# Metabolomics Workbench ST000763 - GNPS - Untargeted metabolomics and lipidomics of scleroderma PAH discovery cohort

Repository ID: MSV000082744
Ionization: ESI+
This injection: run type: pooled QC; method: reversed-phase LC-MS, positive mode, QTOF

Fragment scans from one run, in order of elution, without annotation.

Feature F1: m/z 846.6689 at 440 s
788.6141 <999>
184.0732 <131>

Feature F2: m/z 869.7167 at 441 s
811.6641 <999>
786.5927 <21>
184.0728 <142>

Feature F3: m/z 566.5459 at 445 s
566.5459 <347>
548.5419 <999>
546.7948 <51>
530.5069 <42>
518.5301 <66>
264.2719 <113>
254.2613 <44>
254.2441 <108>
236.2369 <433>
224.2485 <44>

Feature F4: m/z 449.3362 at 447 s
449.3358 <774>
419.3136 <999>
410.3101 <80>
410.2942 <60>
250.2540 <70>
222.0116 <44>
162.9435 <126>
59.0627 <482>

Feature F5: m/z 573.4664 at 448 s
573.4592 <412>
538.4973 <999>
300.2473 <224>
59.0638 <501>

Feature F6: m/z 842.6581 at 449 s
842.6553 <999>
812.5831 <5>
786.6013 <245>
784.5836 <163>
783.5432 <9>
783.5162 <19>
659.5341 <7>
185.0772 <11>
184.0724 <110>

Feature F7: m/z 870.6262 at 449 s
870.6300 <999>
867.8257 <7>
812.6803 <41>
812.6162 <329>
811.6735 <13>
811.5610 <201>
687.5718 <50>
665.5793 <16>
184.0720 <52>

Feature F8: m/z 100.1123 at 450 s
100.1146 <862>
83.0869 <776>
55.0578 <999>
53.0445 <41>

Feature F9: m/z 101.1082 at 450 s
101.1099 <999>
84.0903 <197>
83.0879 <55>
65.9665 <10>
60.0503 <90>
59.0621 <323>
56.0606 <223>
55.0592 <109>
53.0394 <9>

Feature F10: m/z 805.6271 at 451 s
796.6611 <26>
795.6353 <26>
776.0842 <38>
747.6036 <86>
746.5939 <97>
746.5064 <61>
746.4810 <58>
622.6112 <64>
622.4916 <111>
612.5712 <30>
388.2908 <26>
186.0813 <29>
184.0723 <282>
143.1543 <999>

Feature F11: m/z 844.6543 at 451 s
841.9550 <28>
788.5981 <30>
786.5989 <999>
785.5417 <587>
661.5541 <119>
639.5690 <24>
184.0727 <120>

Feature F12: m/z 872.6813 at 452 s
814.6320 <999>
813.5763 <52>
184.0734 <192>
